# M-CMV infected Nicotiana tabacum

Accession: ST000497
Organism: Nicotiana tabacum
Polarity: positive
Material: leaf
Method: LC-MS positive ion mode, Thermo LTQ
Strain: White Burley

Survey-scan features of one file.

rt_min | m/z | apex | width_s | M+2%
0.68 | 206.2 | 8.4e4 | 4 | -
0.68 | 84.0 | 8.0e4 | 2 | -
0.68 | 356.4 | 7.8e4 | 2 | -
0.69 | 170.0 | 3.7e5 | 3 | -
0.69 | 204.2 | 1.6e5 | 3 | -
0.69 | 357.2 | 1.2e5 | 2 | -
0.69 | 187.2 | 7.4e4 | 4 | -
0.69 | 152.1 | 6.0e4 | 3 | -
0.69 | 202.0 | 1.7e5 | 3 | -
0.69 | 176.1 | 6.9e4 | 2 | -
0.70 | 205.2 | 7.7e5 | 4 | -
0.70 | 163.0 | 2.3e5 | 4 | -
0.70 | 145.0 | 1.0e5 | 3 | -
0.70 | 286.0 | 9.8e4 | 4 | -
0.70 | 166.0 | 5.8e4 | 2 | -
0.71 | 198.0 | 7.2e5 | 3 | 3
0.71 | 169.0 | 2.7e5 | 2 | -
0.71 | 309.2 | 1.8e5 | 2 | -
0.71 | 118.1 | 4.1e5 | 2 | -
0.72 | 137.0 | 4.3e5 | 3 | -
0.72 | 242.2 | 1.5e5 | 2 | -
0.72 | 310.2 | 9.3e4 | 2 | 4
0.72 | 180.1 | 9.0e4 | 3 | -
0.72 | 179.2 | 7.5e4 | 2 | -
0.72 | 129.1 | 6.0e4 | 2 | -
0.73 | 138.1 | 2.4e5 | 2 | 4
0.73 | 154.0 | 1.9e5 | 3 | -
0.73 | 374.3 | 1.6e5 | 3 | 7
0.73 | 93.0 | 1.2e5 | 4 | -
0.73 | 191.1 | 1.1e5 | 2 | -
0.73 | 160.1 | 9.9e4 | 2 | -
0.74 | 150.0 | 1.4e5 | 2 | -
0.74 | 373.4 | 6.2e4 | 2 | -
0.75 | 116.0 | 7.2e5 | 2 | -
0.75 | 86.0 | 2.4e5 | 1 | -
0.75 | 434.1 | 4.1e5 | 3 | 4
0.75 | 193.1 | 3.3e5 | 4 | -
0.75 | 417.0 | 7.9e4 | 2 | 4
0.76 | 370.1 | 6.5e4 | 2 | 17
0.77 | 226.1 | 5.5e5 | 4 | -
0.77 | 272.1 | 3.4e5 | 2 | -
0.77 | 98.1 | 1.7e5 | 2 | -
0.78 | 118.1 | 1.1e5 | 2 | -
0.79 | 286.1 | 7.1e5 | 2 | 4
0.79 | 131.1 | 2.9e5 | 2 | -
0.79 | 225.0 | 6.3e4 | 2 | -
0.80 | 210.1 | 1.9e6 | 2 | 2
0.80 | 274.2 | 7.2e4 | 2 | -
0.81 | 242.0 | 1.8e5 | 7 | -
0.81 | 175.1 | 2.8e5 | 2 | 5
0.81 | 174.1 | 1.2e5 | 2 | -
0.82 | 360.1 | 2.4e6 | 2 | 3
0.83 | 255.2 | 3.5e5 | 2 | -
0.83 | 335.2 | 3.3e5 | 2 | 3
0.83 | 701.9 | 2.4e5 | 2 | 8
0.83 | 677.0 | 8.6e4 | 2 | 6
0.83 | 325.1 | 5.9e4 | 2 | -
0.84 | 144.1 | 1.4e5 | 2 | -
0.84 | 150.0 | 1.6e5 | 2 | -
0.84 | 168.1 | 8.2e4 | 4 | -
0.86 | 102.0 | 4.5e5 | 2 | -
0.86 | 84.0 | 3.4e5 | 2 | -
0.86 | 272.2 | 1.2e5 | 2 | -
0.87 | 172.1 | 2.4e5 | 2 | -
0.87 | 330.2 | 1.3e5 | 2 | 3
0.87 | 584.0 | 7.9e4 | 3 | 8
0.88 | 134.9 | 5.3e5 | 2 | -
0.88 | 256.1 | 6.1e4 | 2 | -
0.88 | 267.2 | 6.0e4 | 2 | -
0.88 | 152.0 | 2.1e6 | 2 | 2
0.88 | 161.1 | 6.5e4 | 2 | -
0.89 | 321.9 | 1.7e5 | 4 | 5
0.89 | 340.1 | 6.0e4 | 3 | -
0.90 | 136.0 | 4.9e6 | 2 | -
0.92 | 330.1 | 7.3e4 | 2 | -
0.94 | 146.1 | 4.5e5 | 2 | -
0.94 | 244.1 | 2.9e5 | 2 | -
0.95 | 118.0 | 1.3e6 | 2 | 1
0.97 | 220.1 | 6.9e4 | 2 | -
0.97 | 130.1 | 1.1e5 | 2 | -
1.00 | 256.1 | 3.3e5 | 2 | 3
1.00 | 242.0 | 1.0e5 | 2 | -
1.02 | 130.1 | 5.9e4 | 2 | -
1.03 | 132.1 | 1.9e5 | 2 | -
1.04 | 168.1 | 2.2e5 | 2 | -
1.07 | 149.1 | 1.2e6 | 2 | -
1.08 | 170.0 | 4.1e6 | 2 | 1
1.08 | 338.9 | 2.2e5 | 2 | 4
1.09 | 240.1 | 1.6e5 | 2 | -
1.11 | 153.0 | 1.9e7 | 2 | 4
1.12 | 304.9 | 3.1e5 | 2 | 9
1.12 | 304.2 | 8.5e4 | 3 | -
1.12 | 150.1 | 2.2e5 | 2 | -
1.13 | 124.0 | 6.8e4 | 2 | -
1.15 | 179.1 | 2.4e5 | 1 | -
1.15 | 240.2 | 1.1e5 | 2 | 8
1.15 | 356.1 | 6.6e4 | 1 | -
1.17 | 163.1 | 4.3e7 | 2 | 1
1.17 | 324.7 | 3.1e5 | 2 | 3
1.17 | 361.0 | 6.8e4 | 5 | -
1.22 | 93.0 | 3.4e5 | 4 | 1
1.25 | 144.2 | 6.6e4 | 2 | -
1.25 | 170.1 | 6.3e4 | 3 | -
1.26 | 172.2 | 1.1e5 | 3 | -
1.26 | 515.4 | 8.5e4 | 2 | -
1.26 | 215.1 | 7.3e4 | 5 | -
1.26 | 159.1 | 6.1e4 | 14 | -
1.27 | 210.1 | 2.3e6 | 6 | 2
1.27 | 438.0 | 2.2e5 | 6 | -
1.27 | 202.2 | 8.3e5 | 2 | -
1.27 | 193.0 | 2.0e5 | 6 | -
1.28 | 222.1 | 2.6e5 | 6 | -
1.30 | 357.3 | 8.2e4 | 1 | -
1.31 | 179.1 | 4.8e5 | 2 | -
1.31 | 161.1 | 3.0e6 | 2 | -
1.31 | 332.2 | 3.0e5 | 2 | 3
1.31 | 439.0 | 6.1e4 | 2 | -
1.32 | 124.1 | 1.6e5 | 2 | -
1.32 | 256.2 | 1.1e5 | 2 | -
1.32 | 206.2 | 6.4e4 | 2 | -
1.33 | 130.0 | 1.5e5 | 2 | -
1.35 | 138.0 | 2.0e6 | 2 | 1
1.35 | 322.9 | 1.0e5 | 2 | -
1.35 | 377.9 | 7.0e4 | 2 | -
1.36 | 186.1 | 4.7e6 | 2 | 2
1.36 | 371.0 | 4.4e5 | 2 | 6
1.36 | 185.2 | 8.8e4 | 3 | -
1.36 | 370.4 | 8.3e4 | 2 | -
1.37 | 182.1 | 6.4e5 | 2 | -
1.37 | 367.0 | 1.0e5 | 2 | -
1.39 | 245.0 | 8.1e5 | 2 | 4
1.41 | 256.0 | 2.0e5 | 2 | 6
1.41 | 330.2 | 6.2e4 | 2 | -
1.42 | 136.1 | 9.9e4 | 2 | -
1.44 | 168.1 | 7.5e4 | 2 | -
1.45 | 204.9 | 2.4e5 | 2 | -
1.45 | 188.1 | 8.3e4 | 2 | -
1.47 | 132.0 | 1.5e6 | 2 | 1
1.47 | 307.1 | 8.5e4 | 2 | 8
1.47 | 123.0 | 6.1e4 | 2 | -
1.47 | 176.1 | 8.7e4 | 2 | -
1.48 | 166.0 | 7.0e4 | 2 | -
1.49 | 268.2 | 9.6e4 | 4 | -
1.51 | 135.0 | 2.1e7 | 2 | 1
1.51 | 269.0 | 1.0e6 | 2 | -
1.51 | 208.0 | 7.4e4 | 2 | -
1.51 | 412.5 | 6.7e4 | 2 | -
1.52 | 413.0 | 7.3e4 | 3 | -
1.53 | 132.1 | 2.0e6 | 2 | -
1.53 | 266.1 | 1.4e5 | 3 | -
1.53 | 348.2 | 3.2e5 | 2 | 3
1.56 | 284.1 | 2.8e5 | 2 | -
1.56 | 126.0 | 1.3e5 | 2 | -
1.56 | 168.1 | 1.2e5 | 2 | -
1.59 | 210.0 | 6.0e4 | 15 | -
1.62 | 237.9 | 4.2e5 | 2 | -
1.62 | 474.4 | 2.1e5 | 3 | 4
1.63 | 169.1 | 1.8e5 | 2 | -
1.68 | 88.0 | 7.6e6 | 2 | -
1.68 | 161.0 | 8.8e4 | 3 | -
1.68 | 270.1 | 6.0e4 | 2 | -
1.71 | 168.1 | 8.7e4 | 2 | -
1.73 | 358.2 | 1.0e5 | 2 | 8
1.74 | 443.3 | 6.4e4 | 1 | -
1.77 | 270.1 | 2.3e5 | 2 | 5
1.77 | 282.1 | 1.8e5 | 3 | -
1.78 | 455.5 | 6.9e4 | 2 | 8
1.81 | 220.1 | 5.6e5 | 2 | 6
1.81 | 439.1 | 7.4e4 | 2 | 18
1.85 | 185.1 | 7.1e4 | 2 | -
1.87 | 243.3 | 1.9e5 | 2 | -
1.87 | 302.3 | 5.8e4 | 2 | -
1.89 | 174.1 | 6.2e6 | 2 | 1
1.89 | 173.2 | 3.6e6 | 2 | -
1.89 | 172.2 | 2.1e6 | 2 | -
1.89 | 347.1 | 2.8e5 | 2 | 2
1.89 | 345.2 | 2.5e5 | 2 | -
1.89 | 346.2 | 2.3e5 | 2 | -
1.89 | 196.0 | 1.2e5 | 6 | -
1.89 | 344.2 | 1.2e5 | 2 | -
1.89 | 343.3 | 7.0e4 | 2 | -
1.89 | 171.1 | 5.8e5 | 2 | -
1.91 | 166.0 | 5.9e6 | 2 | 1
1.91 | 330.9 | 3.1e5 | 2 | 4
1.91 | 188.1 | 7.8e4 | 2 | -
1.93 | 96.1 | 1.5e5 | 6 | -
1.95 | 243.0 | 9.2e4 | 2 | -
1.95 | 400.0 | 6.6e4 | 3 | 9
1.96 | 122.0 | 5.6e6 | 2 | -
1.96 | 195.1 | 9.0e4 | 3 | -
1.97 | 95.7 | 9.8e4 | 4 | -
2.03 | 348.1 | 6.5e4 | 2 | -
2.05 | 316.4 | 1.9e5 | 2 | -
2.10 | 220.1 | 5.6e5 | 2 | 2
2.10 | 242.1 | 8.3e4 | 2 | -
2.11 | 250.2 | 1.4e5 | 2 | -
2.14 | 448.4 | 2.2e5 | 2 | 5
2.14 | 155.2 | 7.1e4 | 2 | -
2.15 | 252.1 | 1.1e5 | 2 | -
2.16 | 280.1 | 6.1e4 | 16 | -
